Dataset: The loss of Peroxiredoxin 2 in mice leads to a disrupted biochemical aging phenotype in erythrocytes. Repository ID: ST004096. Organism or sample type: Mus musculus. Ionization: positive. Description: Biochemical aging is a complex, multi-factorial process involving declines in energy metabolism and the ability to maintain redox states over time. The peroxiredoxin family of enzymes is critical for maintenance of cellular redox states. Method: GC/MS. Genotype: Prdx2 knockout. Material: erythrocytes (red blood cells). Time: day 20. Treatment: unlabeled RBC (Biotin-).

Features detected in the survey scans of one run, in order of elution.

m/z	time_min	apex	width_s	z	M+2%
197.2	16.09	9.8e4	5	-	-
102.9	16.09	8.0e4	2	-	-
204.9	16.09	1.9e5	2	-	-
55.0	16.09	8.3e4	2	-	-
133.1	16.10	3.0e5	2	-	-
95.6	16.10	1.0e5	3	-	-
195.2	16.10	7.4e4	3	-	-
357.1	16.10	6.4e4	1	-	-
132.2	16.10	8.2e4	5	-	-
279.4	16.11	9.6e4	3	-	-
97.1	16.11	7.5e4	3	-	-
222.2	16.11	6.8e4	3	-	-
131.2	16.11	6.5e4	6	-	-
266.4	16.11	1.1e5	3	-	-
284.2	16.11	6.5e4	4	-	-
413.4	16.11	6.3e4	3	-	-
401.1	16.11	9.8e4	4	-	-
115.0	16.11	6.6e4	3	-	-
343.1	16.12	1.8e5	8	-	-
179.1	16.12	9.2e4	2	-	-
219.1	16.12	8.4e4	4	-	-
211.0	16.12	7.4e4	1	-	-
264.7	16.13	1.0e5	3	-	-
293.3	16.13	6.3e4	1	-	-
163.1	16.13	8.6e4	1	-	-
194.1	16.13	8.5e4	4	-	-
328.8	16.13	7.9e4	2	-	-
340.2	16.13	8.5e4	1	-	-
429.1	16.14	2.1e5	12	-	-
280.5	16.14	1.6e5	5	-	-
328.0	16.14	1.3e5	3	-	-
203.9	16.14	9.2e4	1	-	-
431.2	16.14	6.9e4	3	-	-
253.1	16.15	1.3e5	2	-	-
89.0	16.15	7.2e4	3	-	-
221.2	16.15	2.2e5	10	-	-
192.4	16.15	1.3e5	1	-	-
268.0	16.15	8.0e4	5	-	-
356.3	16.16	8.7e4	3	-	-
398.9	16.16	6.9e4	2	-	-
202.8	16.16	6.5e4	2	-	-
76.9	16.16	6.4e4	2	-	-
203.1	16.16	6.8e4	5	-	-
103.1	16.17	9.0e4	1	-	-
339.0	16.17	7.6e4	4	-	-
189.0	16.17	7.6e4	1	-	-
325.8	16.17	6.9e4	3	-	-
326.1	16.18	1.5e5	4	-	-
250.3	16.18	9.9e4	1	-	-
313.1	16.18	8.4e4	2	-	-
115.1	16.18	6.6e4	4	-	-
145.5	16.18	7.8e4	1	-	-
205.0	16.19	2.1e5	3	-	-
428.8	16.19	1.5e5	3	-	-
116.7	16.19	1.0e5	2	-	-
197.2	16.19	1.0e5	2	-	-
189.7	16.19	7.1e4	3	-	-
189.2	16.19	7.3e4	2	-	-
251.7	16.20	6.4e4	1	-	-
279.6	16.20	1.1e5	3	-	-
146.5	16.21	2.3e5	1	-	-
149.1	16.21	1.3e5	5	-	-
72.4	16.22	2.6e5	3	-	-
194.1	16.22	1.1e5	4	-	-
430.2	16.22	1.5e5	1	-	-
415.2	16.22	1.3e5	1	-	-
105.1	16.22	8.1e4	2	-	-
266.1	16.22	7.5e4	5	-	-
210.2	16.23	8.0e4	6	-	-
399.1	16.23	7.9e4	3	-	-
327.9	16.23	7.3e4	2	-	-
280.1	16.23	1.0e5	6	-	-
121.0	16.24	6.2e4	1	-	-
146.5	16.25	2.7e5	2	-	-
431.1	16.25	7.7e4	3	1	-
354.6	16.25	6.5e4	2	-	-
95.4	16.25	1.0e5	2	-	-
429.9	16.25	7.5e4	2	-	-
266.5	16.25	1.2e5	1	-	-
340.1	16.26	1.3e5	3	-	-
295.3	16.26	8.1e4	3	-	-
178.1	16.26	7.4e4	1	-	-
503.4	16.26	6.5e4	1	-	-
237.2	16.27	6.4e4	1	-	-
220.6	16.27	9.3e4	4	-	-
204.4	16.28	1.2e5	1	-	-
118.3	16.28	6.6e4	2	-	-
197.2	16.28	1.3e5	1	-	-
115.0	16.28	6.9e4	2	-	-
205.2	16.29	1.8e5	12	-	-
88.9	16.29	6.7e4	2	-	-
176.2	16.29	7.0e4	5	-	-
357.2	16.29	6.6e4	1	-	-
279.5	16.30	9.3e4	2	-	-
204.2	16.30	9.1e4	1	-	-
401.1	16.30	8.2e4	8	-	-
134.3	16.30	9.8e4	2	-	-
253.3	16.30	6.5e4	2	-	-
119.1	16.30	1.3e5	7	-	-
203.6	16.30	7.2e4	3	-	-
97.0	16.31	8.6e4	2	-	-
132.7	16.31	2.2e5	2	-	-
210.1	16.31	9.0e4	2	1	-
95.3	16.31	6.4e4	2	-	-
343.2	16.32	1.5e5	1	-	-
326.1	16.32	1.2e5	5	-	-
71.7	16.32	7.7e4	2	-	-
190.1	16.32	6.5e4	3	-	-
131.2	16.33	7.1e4	1	-	-
266.3	16.33	1.4e5	1	-	-
430.4	16.33	8.1e4	1	-	-
77.1	16.33	7.4e4	2	-	-
132.1	16.33	6.8e4	1	-	-
96.7	16.33	1.1e5	2	-	-
204.6	16.33	1.1e5	1	-	-
338.6	16.33	6.7e4	3	-	-
195.1	16.35	8.2e4	3	-	-
269.2	16.35	8.0e4	2	-	-
165.2	16.35	6.7e4	3	-	-
327.0	16.35	2.1e5	17	-	-
95.0	16.35	6.5e4	1	-	-
250.1	16.35	6.4e4	1	-	-
220.6	16.35	6.3e4	2	-	-
146.5	16.36	1.7e5	2	-	-
87.1	16.36	7.2e4	2	-	-
85.1	16.36	6.3e4	2	-	-
219.2	16.37	7.7e4	4	-	-
283.1	16.37	2.3e5	6	-	-
223.1	16.37	9.3e4	2	-	-
279.5	16.37	9.1e4	2	-	-
356.2	16.37	7.6e4	4	-	-
251.2	16.37	7.4e4	2	-	-
323.8	16.37	6.5e4	2	-	-
278.9	16.38	7.8e4	5	-	-
430.1	16.38	1.2e5	4	-	-
131.6	16.38	6.3e4	2	-	-
253.1	16.38	1.1e5	2	-	-
177.1	16.39	1.7e5	2	-	-
328.0	16.39	8.7e4	1	-	-
179.0	16.39	8.3e4	2	-	-
67.1	16.39	6.6e4	3	-	-
71.7	16.40	8.9e4	3	-	-
129.0	16.40	1.3e5	2	-	-
326.2	16.40	1.1e5	2	-	-
190.3	16.40	1.1e5	2	-	-
176.3	16.40	7.7e4	2	-	-
250.1	16.40	6.6e4	1	-	-
264.8	16.40	1.1e5	2	-	-
55.1	16.40	9.0e4	3	-	-
81.2	16.40	7.5e4	2	-	-
95.2	16.40	7.3e4	1	-	-
103.0	16.40	7.2e4	2	-	-
121.0	16.40	7.1e4	7	-	-
310.4	16.41	1.2e5	2	-	-
102.4	16.41	6.3e4	1	-	-
96.3	16.41	2.2e5	2	-	-
178.1	16.41	7.4e4	3	-	-
205.4	16.42	2.0e5	3	-	-
148.8	16.42	9.1e4	2	-	-
489.2	16.42	7.4e4	2	-	-
354.5	16.43	8.4e4	4	-	-
88.8	16.43	7.1e4	1	-	-
400.5	16.43	6.5e4	2	-	-
146.2	16.44	1.3e5	7	-	-
57.2	16.44	6.6e4	1	-	-
239.1	16.44	6.5e4	1	-	-
268.1	16.45	9.6e4	4	-	-
264.2	16.45	7.1e4	2	-	-
324.2	16.45	7.5e4	4	-	-
251.1	16.45	1.2e5	3	-	-
356.1	16.45	9.2e4	3	-	-
210.1	16.45	8.3e4	3	1	-
220.2	16.45	6.9e4	2	-	-
284.1	16.46	7.1e4	7	-	-
295.9	16.46	6.4e4	1	-	-
190.1	16.46	7.7e4	3	-	-
339.1	16.46	7.3e4	10	-	-
265.1	16.47	1.8e5	3	-	-
415.4	16.47	9.7e4	1	-	-
340.4	16.47	1.7e5	2	-	-
71.3	16.47	8.2e4	5	-	-
292.9	16.47	6.2e4	1	-	-
344.2	16.48	6.7e4	1	-	-
280.3	16.48	1.5e5	3	-	-
203.9	16.48	8.5e4	4	-	-
268.1	16.49	9.2e4	1	-	-
279.1	16.49	8.9e4	2	-	-
203.0	16.49	7.2e4	7	-	-
220.1	16.49	6.5e4	2	-	-
279.6	16.50	9.2e4	1	-	-
339.6	16.50	8.8e4	3	-	-
398.8	16.50	7.1e4	2	-	-
192.1	16.50	1.9e5	15	-	-
134.9	16.50	9.9e4	2	-	-
204.5	16.50	1.0e5	1	-	-
401.3	16.51	7.2e4	3	-	-
312.9	16.51	6.2e4	1	-	-
389.0	16.51	6.2e4	1	-	-
120.9	16.52	9.1e4	1	-	-
431.2	16.52	7.6e4	4	-	-
